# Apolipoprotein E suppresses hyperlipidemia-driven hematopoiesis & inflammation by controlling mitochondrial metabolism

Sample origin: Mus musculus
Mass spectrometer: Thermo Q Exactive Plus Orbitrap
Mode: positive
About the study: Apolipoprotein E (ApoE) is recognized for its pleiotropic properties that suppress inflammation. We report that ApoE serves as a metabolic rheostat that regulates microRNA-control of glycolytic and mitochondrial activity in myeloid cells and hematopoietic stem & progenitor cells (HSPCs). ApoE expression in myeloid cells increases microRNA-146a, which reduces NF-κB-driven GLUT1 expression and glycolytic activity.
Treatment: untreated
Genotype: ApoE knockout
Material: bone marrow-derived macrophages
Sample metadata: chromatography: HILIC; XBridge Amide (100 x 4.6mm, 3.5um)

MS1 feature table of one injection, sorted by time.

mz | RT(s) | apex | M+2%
278.951 | 538 | 6.2e5 | 32
136.944 | 538 | 5.5e5 | -
593.841 | 538 | 3.7e5 | -
284.992 | 538 | 3.4e5 | -
497.862 | 538 | 3.3e5 | -
398.923 | 538 | 3.2e5 | -
196.952 | 538 | 3.1e5 | -
289.959 | 538 | 2.4e5 | -
577.867 | 538 | 2.3e5 | -
691.816 | 538 | 2.1e5 | -
136.931 | 538 | 1.9e5 | -
595.839 | 538 | 1.7e5 | -
84.911 | 538 | 1.2e5 | -
320.916 | 538 | 9.9e4 | -
492.881 | 538 | 9.4e4 | -
62.060 | 538 | 8.4e4 | -
136.946 | 540 | 1.2e6 | -
136.932 | 540 | 4.9e5 | -
234.929 | 540 | 4.7e5 | -
376.929 | 540 | 4.4e5 | 29
292.875 | 540 | 3.4e5 | -
136.949 | 540 | 3.2e5 | -
193.998 | 540 | 2.7e5 | -
121.016 | 540 | 2.6e5 | -
474.906 | 540 | 2.1e5 | -
136.921 | 540 | 2.1e5 | -
332.910 | 540 | 2.0e5 | -
182.945 | 540 | 1.9e5 | -
136.959 | 540 | 1.9e5 | -
136.881 | 540 | 1.9e5 | -
208.013 | 540 | 1.8e5 | -
234.936 | 540 | 1.3e5 | -
264.928 | 540 | 1.3e5 | -
193.962 | 540 | 1.2e5 | -
286.802 | 540 | 1.1e5 | -
248.992 | 540 | 1.0e5 | -
686.834 | 540 | 8.7e4 | -
218.953 | 540 | 7.9e4 | -
164.935 | 540 | 7.6e4 | -
365.156 | 540 | 7.0e4 | -
109.076 | 540 | 5.5e4 | -
512.874 | 541 | 1.0e6 | 36
336.889 | 541 | 9.1e5 | -
392.906 | 541 | 6.8e5 | 23
406.826 | 541 | 6.5e5 | -
504.803 | 541 | 4.8e5 | -
212.870 | 541 | 4.6e5 | -
408.823 | 541 | 4.5e5 | -
434.866 | 541 | 3.8e5 | -
708.826 | 541 | 2.4e5 | -
604.778 | 541 | 2.3e5 | -
318.878 | 541 | 2.3e5 | -
156.078 | 541 | 2.2e5 | -
136.999 | 541 | 2.1e5 | -
312.844 | 541 | 2.1e5 | -
220.901 | 541 | 1.9e5 | -
165.966 | 541 | 1.8e5 | -
138.932 | 541 | 1.7e5 | -
77.926 | 541 | 1.6e5 | -
98.000 | 541 | 1.6e5 | -
334.874 | 541 | 1.6e5 | -
588.859 | 541 | 1.3e5 | -
490.827 | 541 | 9.0e4 | -
96.927 | 541 | 7.7e4 | -
498.898 | 541 | 7.3e4 | -
606.776 | 541 | 6.8e4 | -
238.913 | 543 | 1.2e6 | -
234.905 | 543 | 6.4e5 | -
724.800 | 543 | 6.1e5 | -
610.849 | 543 | 4.8e5 | 51
726.798 | 543 | 3.6e5 | -
506.801 | 543 | 3.6e5 | -
116.891 | 543 | 3.5e5 | -
532.844 | 543 | 2.9e5 | -
822.776 | 543 | 2.6e5 | -
602.780 | 543 | 2.5e5 | -
178.873 | 543 | 2.5e5 | -
122.924 | 543 | 2.2e5 | -
332.914 | 543 | 2.2e5 | -
294.873 | 543 | 2.1e5 | -
332.877 | 543 | 2.0e5 | -
234.933 | 543 | 1.8e5 | -
824.775 | 543 | 1.7e5 | -
630.820 | 543 | 1.6e5 | -
700.755 | 543 | 1.5e5 | -
296.927 | 543 | 1.5e5 | -
318.956 | 543 | 1.4e5 | -
702.752 | 543 | 1.3e5 | -
488.829 | 543 | 1.3e5 | -
710.824 | 543 | 1.1e5 | -
572.883 | 543 | 1.1e5 | -
140.942 | 543 | 1.0e5 | -
222.939 | 543 | 7.3e4 | -
332.867 | 543 | 7.0e4 | -
250.884 | 543 | 6.0e4 | -
384.779 | 543 | 5.3e4 | -
196.961 | 545 | 1.1e6 | -
166.951 | 545 | 1.1e6 | -
176.875 | 545 | 1.0e6 | -
210.872 | 545 | 9.5e5 | -
140.936 | 545 | 9.3e5 | -
290.883 | 545 | 2.8e5 | -
490.882 | 545 | 2.7e5 | -
136.950 | 545 | 2.6e5 | -
245.115 | 545 | 2.2e5 | -
251.008 | 545 | 1.7e5 | -
138.933 | 545 | 1.7e5 | -
198.959 | 545 | 1.7e5 | -
80.987 | 545 | 1.5e5 | -
168.949 | 545 | 1.4e5 | -
234.898 | 545 | 1.4e5 | -
264.987 | 545 | 1.2e5 | -
136.924 | 545 | 1.1e5 | -
138.919 | 545 | 1.0e5 | -
136.954 | 545 | 1.0e5 | -
425.135 | 545 | 4.7e4 | -
94.930 | 546 | 5.3e5 | -
282.980 | 546 | 3.4e5 | -
148.940 | 546 | 1.8e5 | -
496.899 | 546 | 1.7e5 | -
390.852 | 546 | 1.6e5 | -
392.850 | 546 | 1.5e5 | -
377.086 | 546 | 1.4e5 | -
372.829 | 546 | 1.4e5 | -
400.920 | 546 | 1.2e5 | -
179.982 | 546 | 1.0e5 | -
594.875 | 546 | 9.7e4 | -
139.915 | 546 | 9.6e4 | -
410.822 | 546 | 9.4e4 | -
214.868 | 546 | 8.6e4 | -
180.086 | 546 | 8.3e4 | -
238.971 | 546 | 8.1e4 | -
418.893 | 546 | 8.0e4 | -
405.209 | 546 | 6.4e4 | -
301.029 | 548 | 3.2e5 | -
368.014 | 548 | 1.1e5 | -
152.022 | 548 | 9.4e4 | -
284.805 | 548 | 9.2e4 | -
239.977 | 548 | 8.8e4 | -
306.007 | 548 | 8.6e4 | -
321.131 | 548 | 7.9e4 | -
86.060 | 548 | 4.9e4 | -
279.110 | 550 | 7.3e5 | -
241.008 | 550 | 3.8e5 | -
274.909 | 550 | 9.2e4 | -
277.104 | 550 | 8.9e4 | -
186.828 | 550 | 6.0e4 | -
144.042 | 551 | 1.0e6 | -
83.063 | 551 | 8.4e4 | -
268.052 | 553 | 2.4e5 | -
265.024 | 553 | 1.9e5 | -
212.956 | 553 | 1.1e5 | -
302.979 | 553 | 1.1e5 | -
232.073 | 553 | 1.0e5 | -
194.899 | 553 | 8.5e4 | -
189.052 | 553 | 6.9e4 | -
382.089 | 553 | 5.9e4 | -
132.107 | 553 | 4.0e4 | -
242.053 | 553 | 3.6e4 | -
281.089 | 555 | 1.1e6 | 6
74.060 | 555 | 7.8e5 | -
230.096 | 555 | 6.2e5 | -
146.165 | 555 | 5.2e5 | -
241.154 | 555 | 4.3e5 | -
211.165 | 555 | 3.9e5 | -
344.134 | 555 | 3.6e5 | -
122.071 | 555 | 3.5e5 | -
210.053 | 555 | 3.3e5 | -
160.901 | 555 | 2.0e5 | -
194.117 | 555 | 1.8e5 | -
287.006 | 555 | 1.4e5 | -
294.073 | 555 | 1.0e5 | -
124.087 | 555 | 9.3e4 | -
170.129 | 555 | 8.6e4 | -
164.092 | 555 | 7.2e4 | -
170.081 | 555 | 6.7e4 | -
113.107 | 555 | 6.0e4 | -
158.154 | 555 | 5.8e4 | -
168.123 | 555 | 4.5e4 | -
76.076 | 555 | 4.3e4 | -
280.139 | 557 | 8.7e5 | -
96.922 | 557 | 8.6e5 | -
128.068 | 557 | 8.1e5 | -
360.957 | 557 | 3.8e5 | -
276.901 | 557 | 2.8e5 | -
98.919 | 557 | 2.4e5 | -
247.166 | 557 | 2.2e5 | -
199.108 | 557 | 1.3e5 | -
78.956 | 557 | 1.1e5 | -
150.977 | 557 | 1.1e5 | -
262.128 | 557 | 1.1e5 | -
196.982 | 557 | 1.0e5 | -
162.076 | 557 | 6.7e4 | -
222.005 | 558 | 1.1e6 | -
260.928 | 558 | 1.0e6 | -
262.982 | 558 | 8.6e5 | -
161.993 | 558 | 5.4e5 | -
146.081 | 558 | 5.2e5 | -
285.055 | 558 | 4.2e5 | -
255.058 | 558 | 3.8e5 | -
